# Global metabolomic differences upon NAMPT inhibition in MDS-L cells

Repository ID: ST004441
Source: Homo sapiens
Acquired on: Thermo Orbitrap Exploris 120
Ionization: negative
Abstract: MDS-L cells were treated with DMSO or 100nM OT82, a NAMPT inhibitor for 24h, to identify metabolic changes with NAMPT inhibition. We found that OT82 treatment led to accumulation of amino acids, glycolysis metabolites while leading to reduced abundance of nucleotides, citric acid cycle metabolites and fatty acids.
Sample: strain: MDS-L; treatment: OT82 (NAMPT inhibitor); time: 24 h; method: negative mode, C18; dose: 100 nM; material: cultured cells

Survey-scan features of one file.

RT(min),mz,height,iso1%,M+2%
3.75,181.014,8.6e4,-,-
3.75,271.082,8.3e4,-,-
3.75,347.135,7.7e4,-,-
3.75,99.045,7.4e4,-,-
3.75,169.051,7.1e4,-,-
3.75,433.335,7.1e4,-,-
3.75,299.044,7.0e4,-,-
3.75,158.082,6.8e4,-,-
3.75,269.103,6.7e4,-,-
3.75,313.129,6.7e4,-,-
3.75,207.106,6.6e4,-,-
3.75,227.055,6.1e4,-,-
3.75,383.317,6.0e4,-,-
3.75,184.916,5.8e4,-,-
3.75,329.124,5.8e4,-,-
3.75,409.311,5.6e4,-,-
3.75,271.155,5.5e4,-,-
3.75,200.986,5.5e4,-,-
3.75,261.134,5.5e4,-,-
3.75,191.056,5.4e4,-,-
3.75,225.113,5.3e4,-,-
3.75,302.981,5.0e4,-,-
3.75,205.072,4.9e4,-,-
3.75,348.203,4.9e4,-,-
3.75,79.030,4.8e4,-,-
3.75,277.129,4.8e4,-,-
3.75,283.119,4.8e4,-,-
3.75,361.150,4.6e4,-,-
3.75,211.060,4.6e4,-,-
3.75,389.182,4.1e4,-,-
3.75,253.217,4.1e4,-,-
3.75,219.051,4.0e4,-,-
3.75,156.998,3.9e4,-,-
3.76,134.866,3.7e5,-,-
3.76,201.077,3.4e5,-,-
3.76,473.385,3.3e5,-,-
3.76,259.119,3.2e5,17,-
3.76,391.315,3.2e5,-,-
3.76,185.043,2.6e5,-,-
3.76,203.056,2.6e5,-,-
3.76,257.103,2.3e5,-,-
3.76,179.035,2.2e5,-,-
3.76,210.038,2.1e5,-,-
3.76,227.961,1.9e5,-,-
3.76,885.549,1.8e5,45,-
3.76,365.164,1.8e5,-,-
3.76,863.566,1.7e5,37,-
3.76,341.109,1.7e5,-,-
3.76,229.108,1.6e5,-,-
3.76,215.056,1.6e5,-,-
3.76,73.030,1.5e5,-,-
3.76,301.129,1.5e5,-,-
3.76,201.040,1.5e5,-,-
3.76,271.119,1.5e5,-,-
3.76,789.548,1.4e5,-,-
3.76,834.526,1.4e5,48,-
3.76,243.124,1.3e5,-,-
3.76,231.124,1.3e5,-,-
3.76,760.513,1.1e5,-,-
3.76,257.139,1.1e5,-,-
3.76,577.433,1.1e5,-,-
3.76,331.140,1.1e5,-,-
3.76,331.013,1.1e5,-,-
3.76,199.098,1.1e5,-,-
3.76,303.109,1.0e5,-,-
3.76,372.294,1.0e5,-,-
3.76,116.035,1.0e5,-,-
3.76,317.124,1.0e5,-,-
3.76,401.130,1.0e5,-,-
3.76,289.129,1.0e5,-,-
3.76,392.309,9.9e4,-,-
3.76,535.403,9.9e4,-,-
3.76,807.503,9.1e4,55,-
3.76,233.103,9.0e4,-,-
3.76,751.548,8.7e4,-,-
3.76,329.161,8.7e4,-,-
3.76,245.139,8.5e4,-,-
3.76,403.325,8.5e4,-,-
3.76,136.862,8.1e4,-,-
3.76,345.028,7.7e4,-,-
3.76,281.249,7.5e4,-,-
3.76,156.001,7.3e4,-,-
3.76,373.187,7.2e4,-,-
3.76,185.994,7.1e4,-,-
3.76,459.045,7.0e4,-,-
3.76,170.046,6.9e4,-,-
3.76,241.217,6.8e4,-,-
3.76,299.114,6.8e4,-,-
3.76,87.020,6.7e4,-,-
3.76,303.145,6.6e4,-,-
3.76,331.176,6.4e4,-,-
3.76,179.056,6.3e4,-,-
3.76,260.971,6.3e4,-,-
3.76,819.496,6.3e4,-,-
3.76,859.533,6.2e4,-,-
3.76,774.545,5.9e4,-,-
3.76,359.135,5.4e4,-,-
3.76,275.150,5.4e4,-,-
3.76,429.213,5.4e4,-,-
3.76,347.171,5.2e4,-,-
3.76,242.958,5.0e4,-,-
3.76,241.145,4.7e4,-,-
3.76,367.215,4.6e4,-,-
3.76,291.145,3.9e4,-,-
3.76,177.056,3.7e4,-,-
3.76,341.160,3.2e4,-,-
3.76,137.036,2.0e5,-,-
3.76,167.837,1.8e5,-,-
3.76,742.539,1.6e5,-,-
3.76,749.532,1.5e5,-,-
3.76,516.391,1.4e5,43,-
3.76,161.936,1.3e5,-,-
3.76,171.066,1.3e5,-,-
3.76,617.482,1.3e5,36,-
3.76,275.114,1.2e5,-,-
3.76,217.108,1.2e5,-,-
3.76,449.294,1.1e5,-,-
3.76,256.236,1.1e5,-,-
3.76,299.150,1.0e5,-,-
3.76,317.161,1.0e5,-,-
3.76,716.524,1.0e5,46,-
3.76,535.413,9.0e4,-,-
3.76,345.155,7.9e4,-,-
3.76,219.087,7.9e4,-,-
3.76,287.150,7.5e4,-,-
3.76,259.155,7.4e4,-,-
3.76,810.529,7.1e4,-,-
3.76,377.086,7.0e4,-,-
3.76,213.113,7.0e4,-,-
3.76,171.048,6.5e4,-,-
3.76,211.098,5.5e4,-,-
3.76,130.957,5.0e4,-,-
3.76,698.513,4.9e4,-,-
3.76,211.134,4.6e4,-,-
3.76,142.925,4.5e4,-,-
3.76,333.156,4.5e4,-,-
3.76,357.155,4.1e4,-,-
3.76,99.009,3.4e4,-,-
3.77,351.203,4.0e5,19,-
3.77,500.278,3.1e5,28,-
3.77,155.874,1.5e5,-,-
3.77,116.972,1.4e5,-,-
3.77,764.523,8.5e4,56,-
3.77,301.166,8.1e4,-,-
3.77,579.357,7.7e4,-,-
3.77,746.513,7.0e4,-,-
3.77,687.579,6.4e4,-,-
3.77,285.134,6.2e4,-,-
3.77,411.170,5.3e4,-,-
3.77,407.265,4.7e4,-,-
3.77,694.482,4.5e4,-,-
3.77,387.166,4.4e4,-,-
3.77,688.492,4.3e4,-,-
3.77,454.346,4.0e4,-,-
3.77,721.501,3.7e4,-,-
3.77,714.508,6.8e4,-,-
3.77,737.536,5.2e4,-,-
3.77,802.560,4.5e4,-,-
3.77,83.050,4.3e4,-,-
3.77,748.529,3.0e5,-,-
3.77,816.576,1.3e5,59,-
3.77,750.545,1.2e5,-,-
3.77,134.047,7.4e4,-,-
3.77,743.542,6.1e4,-,-
3.77,790.538,5.6e4,-,-
3.77,210.931,5.6e4,-,-
3.77,836.544,5.5e4,-,-
3.77,700.529,4.0e4,-,-
3.77,286.912,3.9e4,-,-
3.77,708.498,3.2e4,-,-
3.78,788.545,3.3e5,-,-
3.78,792.576,2.9e5,41,15
3.78,818.592,2.7e5,63,16
3.78,464.375,2.1e5,30,-
3.78,747.566,2.0e5,-,-
3.78,840.576,1.7e5,54,-
3.78,866.592,1.0e5,64,-
3.78,208.935,1.0e5,-,-
3.78,842.591,7.8e4,55,-
3.78,804.576,7.5e4,50,-
3.78,838.560,6.9e4,48,-
3.78,113.024,6.4e4,-,-
3.78,844.608,6.2e4,-,-
3.78,868.608,5.8e4,-,-
3.78,812.545,5.4e4,-,-
3.78,759.566,4.9e4,-,-
3.78,762.529,4.6e4,-,-
3.78,744.566,3.9e4,-,-
3.78,171.028,1.7e5,-,-
3.78,75.009,1.5e5,-,-
3.78,164.929,1.3e5,-,-
3.78,778.560,1.0e5,39,-
3.78,450.359,8.4e4,-,-
3.78,461.375,7.2e4,-,-
3.78,733.550,6.6e4,-,-
3.78,649.553,5.3e4,-,-
3.78,66.018,5.0e4,-,-
3.78,166.927,4.9e4,-,-
3.78,122.024,4.5e4,-,-
3.78,171.947,4.5e4,-,-
3.79,223.020,3.3e5,-,-
3.79,174.002,2.7e5,-,-
3.79,156.912,2.3e5,-,-
3.79,124.002,2.2e5,-,-
3.79,201.026,1.9e5,-,-
3.79,305.023,1.8e5,-,-
3.79,188.018,1.7e5,-,-
3.79,291.007,1.5e5,-,-
3.79,201.113,1.3e5,-,-
3.79,316.979,1.2e5,-,-
3.79,317.977,1.1e5,-,-
3.79,138.860,1.1e5,-,-
3.79,218.958,9.9e4,-,-
3.79,230.028,8.5e4,-,-
3.79,271.940,8.5e4,-,-
3.79,220.960,8.4e4,-,-
3.79,158.910,8.4e4,-,-
3.79,287.994,7.1e4,-,-
3.79,177.968,6.9e4,-,-
3.79,112.923,6.4e4,-,-
3.79,202.987,6.1e4,-,-
3.79,129.976,5.5e4,-,-
3.79,358.995,5.5e4,-,-
3.79,157.012,5.3e4,-,-
3.79,161.082,4.0e4,-,-
3.79,203.023,3.4e4,-,-
3.79,249.841,3.9e5,-,-
3.79,180.957,3.6e5,-,-
3.79,269.889,2.9e5,-,-
3.79,156.991,2.7e5,-,-
3.79,217.003,2.6e5,-,-
3.79,271.888,2.5e5,-,-
3.79,182.955,1.5e5,-,-
3.79,187.840,1.4e5,-,-
3.79,157.087,1.3e5,-,-
3.79,98.907,1.1e5,-,-
3.79,136.967,1.0e5,-,-
3.79,217.960,1.0e5,-,-
3.79,173.118,1.0e5,-,-
3.79,229.145,1.0e5,-,-
3.79,209.004,8.9e4,-,-
3.79,472.339,8.5e4,-,-
3.79,215.129,7.9e4,-,-
3.79,387.026,7.8e4,-,-
3.79,373.011,7.6e4,-,-
3.79,238.969,6.2e4,-,-
3.79,142.975,6.2e4,-,-
3.79,183.103,4.7e4,-,-
3.79,230.828,4.6e4,-,-
3.79,138.965,4.5e4,-,-
3.79,159.103,4.5e4,-,-
3.79,347.003,3.8e4,-,-
3.79,148.907,3.6e4,-,-
3.79,100.904,3.5e4,-,-
3.79,88.040,3.5e4,-,-
3.79,168.989,2.9e4,-,-
3.79,306.077,2.7e4,-,-
3.80,125.899,3.3e5,-,-
3.80,149.945,3.1e5,-,-
3.80,272.883,3.0e5,21,-
3.80,127.897,2.4e5,-,-
3.80,265.148,2.1e5,-,-
3.80,227.794,1.9e5,-,-
3.80,243.160,1.6e5,-,-
3.80,149.061,1.3e5,-,-
3.80,336.776,1.3e5,-,-
3.80,297.153,1.2e5,-,-
3.80,189.838,1.2e5,-,-
3.80,105.955,9.8e4,-,-
3.80,748.569,9.7e4,-,-
3.80,312.731,9.5e4,-,-
3.80,187.134,8.7e4,-,-
3.80,315.181,7.9e4,-,-
3.80,227.129,7.3e4,-,-
3.80,176.895,6.1e4,-,-
3.80,514.673,6.0e4,-,-
3.80,334.778,5.8e4,-,-
3.80,251.838,5.6e4,-,-
3.80,116.072,3.9e4,-,-
3.80,526.294,3.5e4,-,-
3.80,82.029,2.6e4,-,-
3.80,238.877,3.6e5,-,-
3.80,200.893,3.5e5,-,-
3.80,242.176,3.1e5,-,-
3.80,311.169,2.8e5,-,-
3.80,216.830,2.6e5,-,-
3.80,162.931,2.5e5,-,-
3.80,103.957,2.4e5,-,-
3.80,277.874,2.4e5,-,-
3.80,118.927,2.2e5,-,-
3.80,185.118,1.6e5,-,-
3.80,89.941,1.3e5,-,-
3.80,174.954,1.2e5,-,-
3.80,278.870,9.9e4,-,-
3.80,240.876,8.7e4,-,-
3.80,232.925,8.4e4,-,-
3.80,180.941,7.9e4,-,-
3.80,343.213,7.2e4,-,-
3.80,271.191,7.1e4,-,-
3.80,199.134,6.8e4,-,-
3.80,154.947,6.3e4,-,-
3.80,91.939,6.3e4,-,-
3.80,309.174,5.5e4,-,-
3.80,241.144,5.3e4,-,-
3.80,218.828,4.8e4,-,-
3.80,211.134,4.0e4,-,-
3.80,227.015,2.6e4,-,-
3.81,213.150,2.9e5,-,-
3.81,172.958,2.5e5,-,-
3.81,238.913,2.3e5,-,-
3.81,176.949,2.2e5,-,-
3.81,325.184,1.8e5,-,-
3.81,354.852,1.3e5,-,-
3.81,103.004,1.3e5,-,-
3.81,352.856,1.2e5,-,-
3.81,205.867,1.2e5,-,-
3.81,285.207,9.8e4,-,-
3.81,178.945,9.6e4,-,-
3.81,119.035,9.5e4,-,-
3.81,429.333,8.3e4,-,-
3.81,240.908,8.2e4,-,-
3.81,200.945,7.5e4,-,-
3.81,290.903,5.9e4,-,-
3.81,215.165,5.8e4,-,-
3.81,252.874,5.5e4,-,-
3.81,254.872,4.4e4,-,-
3.81,282.948,3.9e4,-,-
3.81,299.186,3.8e4,-,-
3.81,254.961,3.7e4,-,-
3.81,158.993,3.6e4,-,-
3.81,482.255,2.9e4,-,-
3.81,287.186,2.5e4,-,-
3.81,98.972,3.4e5,-,-
3.81,96.976,2.0e5,-,-
3.81,203.869,1.5e5,-,-
3.81,236.916,1.2e5,-,-
3.81,156.997,1.2e5,-,-
3.81,316.890,1.0e5,-,-
3.81,165.019,9.5e4,-,-
3.81,227.165,7.2e4,-,-
3.81,219.864,6.7e4,-,-
3.81,165.940,5.2e4,-,-
3.81,129.092,3.5e4,-,-
3.81,239.129,3.2e4,-,-
3.81,329.233,2.9e4,-,-
3.82,146.926,1.4e5,-,-
3.82,313.239,8.1e4,-,-
3.82,163.941,7.9e4,-,-
3.82,243.197,7.3e4,-,-
3.82,143.108,7.1e4,-,-
3.82,148.924,6.8e4,-,-
3.82,346.056,5.6e4,-,-
3.82,130.087,5.3e4,-,-
3.82,311.223,4.4e4,-,-
3.82,283.192,4.3e4,-,-
3.82,164.072,2.9e4,-,-
3.82,157.123,3.4e5,-,-
3.82,116.934,3.2e5,-,-
3.82,132.929,3.2e5,-,-
3.82,327.254,8.5e4,-,-
3.82,241.181,6.3e4,-,-
3.82,341.270,3.6e4,-,-
3.82,840.485,3.2e4,-,-
3.82,840.385,7.6e4,-,-
3.82,884.827,4.7e4,-,-
3.82,339.200,4.4e4,-,-
3.82,205.072,3.5e4,-,-
3.82,202.903,2.6e4,-,-
3.83,171.139,3.1e5,10,-
3.83,238.870,1.2e5,-,-
3.83,255.197,1.1e5,-,-
3.83,237.871,1.0e5,-,-
3.83,236.871,6.3e4,-,-
3.83,355.286,3.0e4,-,-
3.83,162.893,2.0e5,-,-
3.83,240.871,1.6e5,-,-
3.83,159.894,1.3e5,-,-
3.83,234.872,1.0e5,-,-
3.83,161.894,7.9e4,-,-
3.83,339.796,4.5e4,-,-
3.84,160.893,1.4e5,-,-
3.84,271.228,1.2e5,-,-
3.84,340.796,8.7e4,-,-
3.84,239.871,6.4e4,-,-
3.84,383.317,4.3e4,-,-
3.84,336.796,4.2e4,-,-
3.84,369.301,4.2e4,-,-
3.84,763.561,4.1e4,-,-
3.84,342.798,4.0e4,-,-
3.84,204.904,3.3e4,-,-
3.84,185.155,8.8e4,-,-
3.84,242.873,6.2e4,-,-
3.84,798.511,5.3e4,-,-
3.84,585.365,4.4e4,-,-
3.84,280.949,2.7e4,-,-
3.85,269.212,1.5e5,-,-
3.85,334.798,5.4e4,-,-
3.85,238.901,3.5e4,-,-
3.85,338.795,6.6e4,-,-
3.85,337.797,6.5e4,-,-
